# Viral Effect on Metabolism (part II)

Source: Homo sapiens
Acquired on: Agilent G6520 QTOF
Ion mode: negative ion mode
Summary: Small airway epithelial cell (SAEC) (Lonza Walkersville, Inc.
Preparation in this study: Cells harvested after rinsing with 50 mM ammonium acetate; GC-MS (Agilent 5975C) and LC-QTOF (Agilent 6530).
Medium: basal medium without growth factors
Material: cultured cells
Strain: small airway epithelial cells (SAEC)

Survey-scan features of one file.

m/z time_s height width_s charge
249.026 71 5.8e3 34 -
249.026 79 5.4e3 21 1
572.477 97 4.3e3 10 1
572.479 98 4.3e3 8 1
219.175 100 6.7e3 5 -
235.180 101 4.2e3 7 -
165.040 101 3.9e3 5 -
313.078 101 3.8e3 5 1
239.059 101 3.8e3 6 -
844.597 102 7.9e3 7 -
804.592 102 4.5e3 7 -
792.542 103 1.7e4 8 -
766.528 104 6.0e3 21 1
755.456 104 3.8e3 8 1
763.563 106 1.1e4 18 -
607.383 107 6.4e3 10 1
249.032 107 5.6e3 6 -
247.046 108 1.2e4 6 -
416.269 108 8.0e3 13 -
253.021 108 5.7e3 7 -
459.310 108 4.6e3 18 -
121.030 109 4.3e3 14 -
275.220 109 3.7e3 13 -
122.967 110 5.0e3 13 -
487.283 110 3.8e3 11 -
793.546 112 7.7e3 15 -
572.479 112 6.4e3 16 1
574.488 113 4.8e3 15 1
407.279 115 7.1e3 18 1
816.572 116 1.5e4 15 1
581.368 116 6.3e3 20 1
794.549 116 3.9e3 24 -
818.574 117 2.2e4 16 1
790.552 117 1.8e4 15 1
536.503 117 1.6e4 18 1
433.295 117 1.3e4 20 1
844.602 117 1.0e4 15 1
761.576 117 7.5e3 21 -
596.524 117 7.1e3 16 -
788.543 117 6.5e3 16 1
776.575 117 6.2e3 17 1
389.325 117 5.8e3 18 1
804.596 117 5.4e3 16 1
449.333 117 4.5e3 8 -
598.538 117 4.2e3 18 -
314.079 117 3.7e3 10 -
239.060 118 1.4e4 12 1
223.028 118 1.1e4 13 1
313.078 118 1.0e4 12 -
762.547 118 6.2e3 16 -
253.217 118 5.6e3 25 1
165.040 119 1.4e4 12 1
538.518 119 9.2e3 18 1
239.238 119 5.7e3 17 -
385.072 119 5.5e3 21 1
343.320 119 4.5e3 15 1
315.289 120 1.2e4 16 1
423.109 120 4.4e3 20 1
534.488 120 4.0e3 17 -
428.872 122 5.0e3 15 -
253.091 122 4.9e3 17 -
646.612 122 4.0e3 18 1
363.090 123 4.0e4 20 1
336.326 123 2.2e4 16 1
281.248 123 6.8e3 25 1
430.869 123 3.8e3 16 -
341.108 124 4.8e5 23 1
401.128 124 2.8e4 21 1
705.205 124 2.4e4 16 1
59.014 124 1.6e4 23 -
367.104 124 6.6e3 21 -
683.224 125 7.5e4 20 1
473.219 125 6.5e3 21 1
721.180 125 5.5e3 17 1
727.187 125 4.5e3 17 -
445.186 126 1.6e4 20 1
219.175 127 4.9e4 15 1
343.162 127 7.7e3 18 1
89.025 127 7.1e3 22 -
179.056 127 6.8e3 22 -
399.068 128 4.6e3 20 -
205.159 129 9.6e3 17 1
170.028 131 1.4e4 13 1
157.123 133 6.1e3 27 -
761.574 136 3.8e3 8 -
792.541 137 1.5e4 5 -
820.571 137 1.4e4 5 1
846.590 137 8.5e3 6 1
778.563 137 6.2e3 6 1
764.543 137 5.8e3 6 -
806.590 137 5.0e3 6 -
227.201 137 4.7e3 25 -
119.036 138 1.0e5 14 1
377.084 138 7.2e4 8 1
255.232 138 4.5e4 15 1
283.264 138 3.1e4 12 1
968.000 138 1.4e4 8 1
172.958 138 1.0e4 5 -
955.971 138 1.0e4 8 1
763.562 138 8.7e3 5 -
248.973 138 6.2e3 7 -
794.549 138 6.0e3 5 1
804.586 138 4.5e3 6 -
1015.983 138 3.8e3 8 1
616.468 138 3.7e3 5 -
175.050 141 5.7e4 5 -
248.982 141 7.4e3 4 -
172.965 142 1.5e4 4 -
154.953 142 9.7e3 4 -
89.029 142 5.3e3 6 -
116.934 143 6.0e3 6 -
792.566 144 3.4e4 4 -
846.616 144 2.1e4 4 1
794.572 144 1.4e4 6 1
818.590 145 4.3e4 4 1
778.584 145 2.2e4 6 1
793.556 145 2.0e4 7 -
766.544 145 1.8e4 6 1
804.605 145 1.2e4 6 1
777.578 145 6.5e3 7 -
802.584 145 5.7e3 8 1
830.611 145 4.7e3 8 1
758.580 145 4.1e3 6 -
756.573 145 3.8e3 5 -
763.580 146 2.1e4 5 -
762.579 146 1.6e4 7 -
764.559 146 1.4e4 6 1
845.618 146 9.2e3 6 -
754.570 146 5.0e3 7 -
119.036 147 1.4e5 27 -
805.984 147 6.8e4 4 -
727.547 147 7.2e3 15 -
728.557 147 6.9e3 18 1
137.029 147 4.6e3 4 -
724.528 148 2.0e4 11 1
356.103 149 3.9e3 7 -
742.538 150 2.8e4 11 1
726.542 150 1.6e4 12 -
740.523 150 9.6e3 9 1
723.515 150 5.4e3 12 -
696.496 151 6.1e3 10 1
714.507 152 3.0e4 10 1
698.512 152 2.0e4 10 1
716.521 152 1.8e4 12 1
712.492 152 4.1e3 9 1
700.528 153 4.3e4 14 1
672.496 153 2.3e4 9 1
688.491 153 1.2e4 9 1
686.477 153 8.6e3 8 1
1014.614 155 3.9e3 11 1
1042.644 157 8.3e3 13 1
399.067 157 4.0e3 12 1
721.180 157 3.7e3 62 -
705.206 158 1.2e4 59 -
794.948 158 3.8e3 9 1
343.113 161 1.0e4 92 1
388.154 161 6.5e3 8 1
399.083 161 4.1e3 15 -
706.208 162 3.7e3 59 -
423.109 163 3.9e3 64 -
823.547 164 7.0e3 9 1
821.532 164 5.7e3 8 1
489.276 165 5.6e3 11 1
825.563 165 5.1e3 9 1
799.548 166 4.5e4 8 1
797.532 166 4.4e4 8 1
795.517 166 2.1e4 8 1
793.502 166 5.0e3 9 1
773.533 168 1.8e5 9 1
771.517 168 8.6e4 8 1
769.502 168 2.0e4 8 1
1115.649 168 5.7e3 11 1
745.502 169 8.9e4 9 1
747.516 169 5.9e4 17 1
767.487 169 4.9e3 9 -
743.487 170 2.5e4 9 1
1087.619 170 4.1e3 9 1
409.263 170 3.9e3 7 1
719.485 171 2.2e4 10 1
473.282 171 1.1e4 7 1
721.497 171 7.2e3 10 -
365.239 171 5.3e3 5 1
717.471 172 1.3e4 10 1
326.110 172 3.7e3 41 -
395.248 172 3.7e3 8 1
530.319 173 4.4e3 13 1
421.226 174 1.7e5 8 1
763.341 174 2.0e4 8 1
464.312 174 1.3e4 11 -
469.283 174 7.1e3 9 1
530.323 174 3.8e3 9 1
381.231 175 2.0e4 8 1
321.210 175 1.1e4 8 1
465.304 176 5.2e4 8 1
425.256 176 1.2e4 9 1
807.422 176 7.6e3 8 1
513.307 176 4.1e3 9 1
337.206 177 2.3e4 9 1
480.306 178 1.2e4 13 1
462.298 178 1.0e4 12 1
502.292 178 9.6e3 12 1
307.194 178 6.5e3 7 1
1089.632 178 5.5e3 16 1
402.131 178 4.7e3 69 -
436.282 179 2.5e4 12 1
293.179 180 4.3e4 8 1
478.292 180 3.3e4 13 1
635.294 180 8.2e3 7 1
441.250 180 6.0e3 10 1
778.398 180 5.7e3 11 1
353.200 181 2.1e4 9 1
397.225 181 1.1e4 10 1
820.409 181 7.0e3 13 -
500.276 181 6.0e3 12 -
299.131 182 1.3e4 9 1
309.174 183 2.6e4 9 1
476.277 183 5.2e3 12 1
651.290 183 4.3e3 8 1
452.276 184 6.0e3 14 -
349.205 184 4.9e3 9 1
279.162 185 5.1e3 8 1
339.199 186 1.5e4 10 1
450.262 186 1.2e4 14 1
399.091 186 4.5e3 14 -
248.972 187 1.8e4 70 -
399.099 187 5.1e3 9 -
393.372 187 4.2e3 10 1
265.148 188 4.6e4 9 1
607.262 188 9.0e3 9 1
367.356 189 6.8e3 10 1
230.986 189 4.4e3 49 -
325.184 190 6.1e4 10 1
667.299 190 9.5e3 10 1
303.199 190 4.4e3 10 -
311.168 195 5.5e4 10 1
653.283 195 8.8e3 11 1
365.341 195 7.7e3 10 1
275.168 198 5.1e3 12 -
337.310 198 4.3e3 12 1
297.152 200 2.6e4 11 1
399.105 200 6.4e3 14 1
639.268 201 4.8e3 11 1
311.294 202 5.6e3 12 1
913.579 206 4.3e3 15 1
309.279 208 6.4e3 12 1
887.565 209 1.7e5 15 1
285.100 209 1.0e4 374 -
885.549 210 6.9e4 15 1
873.578 210 5.7e3 17 1
871.566 210 4.1e3 16 1
134.047 211 2.9e5 31 1
130.087 211 1.7e5 47 1
249.020 211 1.0e4 8 1
354.247 211 4.1e3 12 -
283.264 212 9.4e5 11 1
883.532 212 1.2e4 16 1
305.248 212 7.9e3 13 1
307.263 212 6.2e3 12 1
379.250 212 6.0e3 15 1
463.324 213 6.1e3 14 1
845.553 214 8.9e3 15 1
859.533 215 7.5e4 16 1
863.562 215 5.8e4 17 1
857.517 215 1.5e4 16 1
847.564 215 7.1e3 17 1
861.549 216 1.4e5 16 1
328.230 216 1.2e4 14 1
281.248 217 1.0e5 13 1
269.248 218 1.2e4 14 1
166.051 220 7.1e3 10 1
386.271 220 4.4e3 15 -
835.533 221 1.2e5 15 1
831.502 221 1.4e4 15 1
279.232 221 1.3e4 14 1
819.536 221 5.9e3 15 -
833.518 222 1.1e5 14 1
821.550 222 7.6e3 16 1
793.522 223 6.9e3 13 1
384.257 223 4.1e3 13 1
271.228 223 4.1e3 15 1
255.233 224 6.5e5 13 1
807.502 225 6.1e4 13 1
435.295 225 5.5e3 12 1
481.318 225 4.5e3 14 1
351.221 226 4.1e3 11 1
805.486 227 1.5e4 13 1
535.302 227 4.0e3 14 1
161.045 228 1.0e4 36 -
779.470 228 5.4e3 14 1
298.141 228 4.4e3 29 -
297.243 229 2.1e4 17 1
358.241 229 1.0e4 15 1
253.217 230 3.2e4 14 1
215.033 230 3.1e4 74 1
241.217 231 1.4e4 16 1
113.024 231 1.1e4 45 -
143.035 231 5.2e3 33 -
296.135 232 1.6e5 28 1
179.056 232 9.7e4 37 1
89.025 232 2.6e4 34 -
310.149 232 1.5e4 44 -
399.111 232 1.0e4 31 -
71.014 232 5.3e3 29 -
210.074 232 4.1e3 32 -
59.014 233 1.4e4 105 -
367.105 234 5.6e4 23 1
509.287 234 2.0e4 17 1
101.024 235 5.7e3 34 -
366.108 236 1.3e4 23 -
198.074 237 7.4e3 75 -
227.202 238 3.3e4 16 1
472.198 238 1.1e4 57 1
507.272 238 4.0e3 18 1
529.157 239 1.1e4 31 1
269.147 239 4.8e3 41 -
343.121 242 1.1e4 5 -
225.185 242 4.1e3 18 -
481.172 244 4.8e3 68 -
481.255 244 4.6e3 19 -
269.213 245 8.1e3 23 1
299.259 249 1.1e5 18 1
176.045 256 1.2e4 284 -
118.076 257 1.2e4 63 -
199.170 257 6.9e3 21 1
329.145 257 6.2e3 54 -
234.042 257 4.1e3 43 -
117.075 260 1.2e5 62 -
328.143 260 3.3e4 55 -
271.105 260 1.3e4 61 1
244.137 261 1.1e4 17 1
460.192 262 1.1e4 45 -
116.072 263 2.0e6 62 -
597.247 263 6.5e3 54 1
496.143 263 6.1e3 65 -
255.132 264 3.9e4 59 1
336.250 264 7.4e3 42 -
247.045 264 5.6e3 43 -
480.168 265 2.1e4 66 -
177.042 265 5.0e3 283 -
193.054 266 8.0e3 331 -
458.187 267 2.6e5 47 1
377.085 267 1.9e5 66 1
175.043 267 9.4e4 320 -
271.227 267 4.2e3 24 1
380.084 268 9.7e3 67 -
156.064 269 8.5e3 71 -
379.081 271 6.9e4 65 -
472.179 272 8.3e3 36 -
822.285 272 6.9e3 44 1
171.139 278 7.1e3 28 -
207.069 279 5.7e4 336 1
253.123 280 1.6e4 17 1
399.069 286 4.3e3 33 -
1151.705 287 1.3e4 29 1
506.186 287 9.2e3 23 -
683.224 289 1.1e5 37 1
705.205 289 2.1e4 31 -
721.179 289 6.4e3 29 1
341.109 290 5.5e5 69 1
456.171 290 7.3e3 47 -
164.071 291 3.7e4 32 1
363.090 292 3.0e4 69 1
157.123 292 2.4e4 26 1
706.209 292 6.0e3 34 -
401.128 293 4.5e4 29 1
490.158 294 1.2e4 15 1
404.103 295 5.6e4 26 1
138.019 295 8.4e3 12 1
239.077 295 6.7e3 38 -
545.197 296 2.8e4 19 1
148.043 296 1.6e4 39 1
423.108 297 4.9e3 27 -
567.179 298 5.5e3 19 1
114.056 300 3.2e4 61 -
129.056 301 1.9e4 37 -
599.318 303 1.5e4 33 1
840.574 305 8.2e3 17 1
143.107 305 5.9e3 51 -
203.082 306 9.6e4 30 1
842.589 307 7.2e3 17 1
838.558 308 6.5e3 15 1
836.541 308 4.8e3 16 1
597.303 310 4.2e3 38 -
812.543 311 2.5e4 17 1
225.068 311 7.5e3 29 1
814.558 312 1.7e4 18 1
247.046 313 8.8e3 38 -
810.526 316 1.3e4 20 1
249.031 319 4.3e3 12 -
788.543 320 1.0e5 20 1
187.133 320 3.9e3 53 1
786.528 322 7.2e4 21 1
784.511 323 1.0e4 22 -
808.510 324 5.3e3 24 -
785.515 327 4.9e3 21 -
746.531 328 4.2e3 25 -
760.512 332 8.6e4 22 1
782.494 332 6.4e3 24 1
758.496 334 3.2e4 21 1
718.501 339 4.1e3 22 -
